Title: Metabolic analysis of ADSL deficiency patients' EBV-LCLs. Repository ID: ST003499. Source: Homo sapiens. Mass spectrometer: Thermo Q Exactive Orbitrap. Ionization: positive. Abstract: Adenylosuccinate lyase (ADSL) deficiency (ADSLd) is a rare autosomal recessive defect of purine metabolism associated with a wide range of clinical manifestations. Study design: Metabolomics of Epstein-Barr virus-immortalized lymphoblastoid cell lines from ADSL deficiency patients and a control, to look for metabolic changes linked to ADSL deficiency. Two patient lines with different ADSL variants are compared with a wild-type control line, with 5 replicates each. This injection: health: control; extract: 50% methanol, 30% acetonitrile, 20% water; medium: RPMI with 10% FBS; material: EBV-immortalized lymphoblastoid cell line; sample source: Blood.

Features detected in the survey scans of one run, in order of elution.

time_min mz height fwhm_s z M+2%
13.35 172.133 9.5e4 11 - -
13.35 496.421 9.1e4 23 - -
13.35 210.113 8.1e4 8 - -
13.37 240.142 2.8e5 307 1 -
13.37 239.149 2.0e5 391 - -
13.37 180.102 1.4e5 35 - -
13.37 162.076 1.0e5 309 - -
13.37 134.118 9.3e4 33 - -
13.37 177.087 9.1e4 68 - -
13.39 380.858 1.2e5 72 - -
13.39 342.202 1.1e5 53 - -
13.39 213.123 1.1e5 278 - -
13.39 713.078 8.4e4 11 - -
13.41 424.363 9.8e4 88 - -
13.41 408.368 8.9e4 38 - -
13.43 480.843 9.8e4 51 - -
13.46 164.057 1.7e5 30 - -
13.48 714.392 2.0e5 19 - -
13.48 766.853 1.5e5 16 - -
13.48 716.391 1.2e5 10 - -
13.48 170.129 9.3e4 150 - -
13.50 779.519 4.6e5 11 - -
13.50 703.644 1.5e5 9 - -
13.50 212.065 1.5e5 10 - -
13.50 186.113 1.2e5 319 - -
13.50 244.118 8.8e4 241 - -
13.50 175.108 8.1e4 39 - -
13.52 262.907 7.0e5 98 - -
13.52 766.931 1.3e5 9 - -
13.52 162.113 9.2e4 148 - -
13.52 252.159 8.3e4 125 - -
13.52 617.698 8.1e4 8 - -
13.54 360.884 1.9e5 63 - -
13.54 710.937 1.3e5 23 - -
13.56 714.642 6.2e5 37 - -
13.56 98.984 3.8e5 42 - -
13.56 187.108 1.6e5 312 - -
13.56 310.009 8.9e4 10 - -
13.56 380.337 8.1e4 19 - -
13.58 714.559 5.9e5 41 - -
13.58 103.087 1.7e5 22 - -
13.58 139.050 1.5e5 57 - -
13.58 208.108 1.1e5 136 - -
13.60 715.226 1.2e5 11 - -
13.60 606.085 9.5e4 6 - -
13.62 382.866 2.4e5 79 - -
13.62 137.059 1.9e5 10 - -
13.65 714.893 5.1e5 13 - -
13.65 779.244 1.5e5 32 - -
13.65 716.557 1.4e5 36 - -
13.65 618.324 1.2e5 14 - -
13.65 113.071 8.8e4 18 - -
13.67 176.092 2.3e5 298 - -
13.67 712.007 1.7e5 24 - -
13.67 246.110 1.1e5 42 - -
13.67 165.132 9.4e4 11 - -
13.67 251.164 8.2e4 20 - -
13.69 714.977 3.6e5 34 - -
13.69 118.090 1.4e5 20 - -
13.69 217.118 1.2e5 305 - -
13.69 231.134 7.9e4 23 - -
13.71 714.476 3.7e5 24 3 -
13.71 167.082 1.4e5 126 - -
13.71 141.066 1.3e5 313 - -
13.71 270.181 1.3e5 82 - -
13.71 212.081 1.1e5 55 - -
13.71 101.107 9.6e4 158 - -
13.71 117.091 8.5e4 280 - -
13.73 444.032 4.5e5 16 - -
13.73 857.471 1.6e5 29 - -
13.73 857.369 1.5e5 25 - -
13.73 857.166 1.3e5 18 - -
13.75 779.701 3.5e5 24 - -
13.75 779.337 2.5e5 24 - -
13.75 857.570 1.6e5 22 - -
13.75 712.150 1.3e5 34 - -
13.75 547.972 1.1e5 20 - -
13.77 779.428 3.5e5 18 - -
13.77 779.792 3.0e5 18 - -
13.77 506.959 2.3e5 20 - -
13.77 830.422 2.2e5 6 - -
13.79 177.102 5.4e5 28 - -
13.79 715.059 2.6e5 14 - -
13.79 268.104 2.0e5 124 - -
13.79 192.123 8.9e4 27 - -
13.81 484.976 4.7e5 19 - -
13.81 98.984 3.3e5 5 - -
13.81 105.074 2.3e5 170 - -
13.81 716.475 2.1e5 4 - -
13.81 857.268 1.9e5 8 - -
13.81 523.972 9.7e4 19 - -
13.81 297.916 9.6e4 113 - -
13.81 528.940 9.1e4 18 - -
13.83 779.610 4.4e5 28 - -
13.83 779.882 1.9e5 28 - -
13.83 714.392 1.7e5 15 - -
13.86 315.158 2.4e5 62 - -
13.86 659.748 1.8e5 18 - -
13.86 161.079 1.6e5 27 - -
13.86 716.639 1.5e5 15 - -
13.86 275.104 1.5e5 120 - -
13.88 212.065 1.1e5 15 - -
13.88 246.134 9.4e4 107 - -
13.88 520.333 9.3e4 16 - -
13.88 618.199 8.9e4 13 - -
13.88 388.190 8.9e4 10 - -
13.90 714.726 8.6e5 35 - -
13.90 779.974 1.4e5 27 - -
13.90 161.129 1.1e5 13 - -
13.90 857.671 9.3e4 10 - -
13.90 214.647 7.9e4 11 - -
13.92 156.077 1.3e5 91 - -
13.92 100.039 1.1e5 319 - -
13.92 659.902 1.0e5 9 - -
13.96 857.269 8.2e4 14 - -
13.98 142.948 9.4e5 221 - -
13.98 404.848 8.8e4 83 - -
13.98 715.145 7.9e4 10 - -
14.00 618.072 8.5e4 9 - -
14.05 220.925 9.2e4 134 - -
14.05 408.368 9.0e4 55 - -
14.09 298.187 2.1e5 13 - -
14.09 659.747 8.0e4 11 - -
14.11 185.129 5.9e5 13 2 -
14.11 261.121 4.8e5 131 - -
14.11 179.128 2.5e5 10 - -
14.13 357.250 3.0e5 15 - -
14.13 598.068 1.4e5 10 - -
14.13 712.150 1.3e5 8 - -
14.13 319.898 9.1e4 87 - -
14.15 270.148 1.5e5 74 - -
14.15 399.144 8.8e4 15 - -
14.17 235.080 3.4e5 276 - -
14.22 483.992 2.4e5 35 - -
14.22 621.820 9.5e4 13 - -
14.26 857.370 8.5e4 10 - -
14.28 112.051 5.4e5 41 - -
14.30 98.984 3.3e5 24 - -
14.30 243.158 1.8e5 10 - -
14.30 139.050 1.2e5 17 - -
14.30 766.855 1.1e5 9 - -
14.32 140.071 1.1e5 273 - -
14.37 284.889 1.9e5 123 - -
14.39 164.930 6.8e5 230 - -
14.39 139.050 1.2e5 5 - -
14.41 115.087 3.9e5 17 - -
14.41 712.008 8.5e4 19 - -
14.43 98.984 3.7e5 6 - -
14.43 830.588 1.1e5 12 - -
14.49 306.871 1.2e5 130 - -
14.56 139.050 1.5e5 92 - -
14.56 186.124 1.3e5 28 - -
14.56 714.559 9.9e4 23 - -
14.56 72.081 9.2e4 55 - -
14.60 183.110 1.0e5 14 - -
14.60 124.076 8.1e4 45 - -
14.64 712.364 2.7e5 5 - -
14.64 158.118 1.1e5 50 - -
14.67 98.984 3.5e5 17 - -
14.67 189.135 1.7e5 15 - -
14.67 830.920 9.0e4 9 - -
14.69 711.932 1.2e5 14 - -
14.69 205.118 8.5e4 262 - -
14.71 175.144 4.2e5 13 - -
14.71 828.923 1.0e5 14 - -
14.73 87.092 2.9e5 101 - -
14.75 830.423 1.3e5 12 - -
14.75 779.518 1.2e5 23 - -
14.77 255.098 2.2e5 20 - -
14.77 236.073 2.1e5 145 - -
14.77 151.112 8.7e4 42 - -
14.77 372.187 7.9e4 23 - -
14.82 322.077 3.4e5 10 - -
14.82 193.095 1.5e5 93 - -
14.84 188.176 1.5e5 102 - -
14.84 830.589 9.6e4 15 - -
14.86 114.055 1.5e5 360 - -
14.88 275.208 9.3e4 14 - -
14.90 523.998 1.3e5 44 - -
14.92 109.076 9.5e4 142 - -
14.94 125.107 1.4e5 201 - -
14.94 216.632 1.4e5 9 - -
14.99 228.084 1.3e5 78 - -
15.03 122.081 4.1e5 270 - -
15.03 239.932 1.8e5 194 - -
15.05 98.984 4.0e5 8 - -
15.07 714.558 1.0e5 9 - -
15.07 212.064 8.6e4 40 - -
15.07 424.363 8.4e4 45 - -
15.09 158.173 2.4e5 55 - -
15.09 709.648 2.4e5 8 - -
15.11 236.149 1.1e5 219 - -
15.16 269.111 8.7e4 35 - -
15.16 246.133 8.1e4 69 - -
15.18 277.199 8.3e4 40 - -
15.20 204.922 1.7e5 227 - -
15.22 98.984 3.5e5 8 - -
15.22 405.200 2.2e5 125 - -
15.24 214.069 8.3e4 37 - -
15.26 242.907 8.9e4 96 - -
